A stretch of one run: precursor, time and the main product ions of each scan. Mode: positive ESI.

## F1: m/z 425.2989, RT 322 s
peaks <- data.frame(MZ = c(107.0573, 143.0608, 145.0769, 157.0781, 159.0944, 161.1098, 171.0946, 173.0744, 183.0964, 185.1120, 191.0863, 199.1293, 201.1451, 209.1140, 211.1300, 215.1250, 227.1261, 379.2917, 381.3063, 407.2873, 409.3020, 425.2997),
  y = c(0.34, 0.32, 0.55, 0.46, 0.54, 0.49, 0.41, 0.76, 0.31, 0.34, 0.68, 0.68, 0.41, 0.32, 0.32, 0.32, 0.44, 0.36, 0.46, 0.60, 0.34, 1.00))

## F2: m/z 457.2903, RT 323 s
peaks <- data.frame(MZ = c(83.0535, 133.0753, 154.9872, 161.0736, 161.1098, 179.0854, 189.1075, 199.1290, 203.0889, 225.1469, 227.1267, 251.1275, 253.1442, 269.1393, 271.1547, 287.1509, 297.1375, 315.1472, 333.1588, 339.2794, 379.2917, 425.2984),
  y = c(0.25, 0.23, 0.26, 0.79, 0.30, 0.55, 0.47, 0.26, 0.32, 0.28, 0.24, 0.43, 0.28, 0.70, 0.29, 0.59, 0.37, 1.00, 0.67, 0.50, 0.27, 0.64))

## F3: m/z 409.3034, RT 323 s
peaks <- data.frame(MZ = c(95.0556, 145.0772, 157.0784, 159.0932, 171.0960, 181.0810, 183.0951, 184.0532, 185.1126, 197.1127, 209.1134, 211.1288, 237.1466, 247.1325, 249.1481, 265.1443, 267.1584, 283.1570, 389.2939, 391.2908, 407.2863, 409.3010),
  y = c(0.47, 0.39, 0.59, 0.41, 0.50, 0.41, 0.83, 0.68, 0.40, 0.59, 0.56, 0.42, 0.90, 0.50, 0.41, 0.98, 0.40, 0.56, 1.00, 0.78, 0.74, 0.41))

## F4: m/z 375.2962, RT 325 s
peaks <- data.frame(MZ = c(157.0780, 169.0793, 183.0960, 193.0813, 195.0978, 196.1031, 197.1132, 207.0981, 208.1053, 209.1141, 210.1190, 211.1296, 221.1150, 222.1223, 223.1308, 234.1240, 235.1314, 236.1370, 249.1479, 250.1552, 251.1631, 375.2957),
  y = c(0.27, 0.06, 0.07, 0.07, 0.21, 0.07, 0.10, 0.08, 0.12, 0.27, 0.09, 0.12, 0.12, 0.09, 0.21, 0.14, 0.48, 0.12, 0.65, 0.58, 0.38, 1.00))

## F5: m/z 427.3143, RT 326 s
peaks <- data.frame(MZ = c(107.0567, 121.0736, 145.0770, 147.0917, 157.0786, 159.0938, 161.0733, 171.0947, 173.0745, 175.0899, 183.0962, 187.0915, 191.0871, 197.1129, 215.1244, 227.1262, 243.1224, 267.1605, 407.2863, 409.3027, 425.3011, 427.3137),
  y = c(0.56, 0.51, 0.89, 0.45, 0.57, 0.52, 0.53, 0.54, 1.00, 0.51, 0.54, 0.52, 0.77, 0.60, 0.60, 0.64, 0.53, 0.53, 0.66, 0.69, 0.54, 0.78))

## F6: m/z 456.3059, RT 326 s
peaks <- data.frame(MZ = c(69.0357, 95.0558, 105.0402, 107.0566, 108.0518, 109.0355, 119.0589, 121.0373, 121.0753, 126.0649, 145.0777, 161.0750, 179.0853, 184.0522, 215.1601, 339.2797, 395.2850, 423.2839, 438.2943, 439.2953, 440.3101, 456.3040),
  y = c(0.43, 0.39, 0.47, 0.43, 0.72, 0.47, 0.39, 0.46, 0.53, 0.90, 0.71, 0.49, 1.00, 0.77, 0.39, 0.40, 0.39, 0.45, 0.67, 0.37, 0.84, 0.73))

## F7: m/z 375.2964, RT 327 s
peaks <- data.frame(MZ = c(95.0545, 157.0764, 195.0975, 196.1031, 197.1128, 207.0959, 209.1147, 221.1126, 222.1231, 223.1317, 233.1173, 234.1237, 235.1319, 236.1369, 247.1306, 248.1373, 249.1476, 250.1546, 251.1622, 261.1490, 373.2794, 375.2953),
  y = c(0.16, 0.26, 0.27, 0.15, 0.15, 0.24, 0.24, 0.34, 0.14, 0.28, 0.36, 0.22, 0.56, 0.26, 0.23, 0.23, 0.78, 0.59, 0.36, 0.18, 0.24, 1.00))

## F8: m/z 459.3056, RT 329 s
peaks <- data.frame(MZ = c(69.0360, 145.0768, 161.0739, 175.0903, 179.0858, 189.1074, 203.0885, 215.1248, 217.1046, 225.1469, 233.1018, 243.1589, 253.1442, 271.1555, 272.1602, 317.1636, 318.1667, 371.2130, 381.3070, 409.3046, 441.2964, 456.3063),
  y = c(0.06, 0.06, 0.09, 0.09, 0.19, 0.07, 0.09, 0.06, 0.09, 0.11, 0.06, 0.11, 0.10, 0.28, 0.06, 1.00, 0.25, 0.10, 0.07, 0.10, 0.06, 0.06))

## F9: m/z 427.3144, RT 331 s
peaks <- data.frame(MZ = c(105.0409, 119.0582, 133.0752, 145.0771, 147.0928, 157.0782, 159.0938, 161.1097, 169.0793, 171.0951, 173.0749, 183.0963, 185.1117, 197.1121, 211.1301, 223.1304, 237.1478, 267.1600, 285.1718, 391.2913, 409.3023, 427.3137),
  y = c(0.45, 0.48, 0.64, 1.00, 0.82, 0.64, 0.63, 0.44, 0.44, 0.46, 0.76, 0.63, 0.51, 0.55, 0.52, 0.52, 0.46, 0.64, 0.49, 0.72, 0.73, 0.49))

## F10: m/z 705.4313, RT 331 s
peaks <- data.frame(MZ = c(86.0652, 101.0410, 184.0530, 242.1348, 256.2122, 257.2176, 277.2031, 284.2104, 285.2115, 296.2117, 312.1441, 329.1736, 335.2073, 353.2202, 409.2506, 482.2836, 595.3710, 662.4646, 663.4675, 702.4157, 702.4664, 703.4776),
  y = c(0.14, 0.04, 0.16, 0.03, 0.25, 0.05, 0.02, 0.10, 0.04, 0.02, 0.03, 0.03, 0.03, 0.05, 0.03, 0.04, 0.04, 0.04, 0.02, 0.03, 0.09, 1.00))

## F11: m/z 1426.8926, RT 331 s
peaks <- data.frame(MZ = c(184.0525, 284.2069, 467.3082, 468.3166, 482.2820, 572.2890, 595.3728, 708.4556, 742.4288, 815.4915, 816.4959, 855.5187, 1126.6412, 1127.6462, 1296.7789, 1391.8601, 1392.8435, 1393.8512, 1409.8656, 1410.8656, 1411.8715, 1412.8745),
  y = c(0.25, 0.07, 0.20, 0.07, 0.11, 0.06, 0.18, 0.06, 0.07, 0.09, 0.05, 0.07, 0.23, 0.12, 0.10, 0.10, 0.09, 0.07, 1.00, 0.64, 0.28, 0.08))

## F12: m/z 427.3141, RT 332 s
peaks <- data.frame(MZ = c(107.0565, 133.0757, 145.0767, 147.0932, 157.0775, 159.0936, 161.0733, 173.0739, 183.0961, 187.0913, 195.0977, 197.1124, 199.1276, 213.1089, 215.1250, 225.1105, 239.1265, 267.1598, 391.2915, 407.2867, 409.3018, 425.2980),
  y = c(0.48, 0.47, 0.50, 0.44, 0.58, 0.43, 0.54, 0.84, 0.41, 0.47, 0.45, 0.75, 0.43, 0.70, 1.00, 0.42, 0.43, 0.54, 0.54, 0.42, 0.61, 0.95))

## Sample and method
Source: Amanita protecta
Acquired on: impact HD
Material: mushroom fruiting body tissue
Setting: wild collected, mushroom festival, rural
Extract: methanol
Title: Mount Pisgah Mushrooms 2019 Samples
Tags: Mushrooms, Mount Pisgah
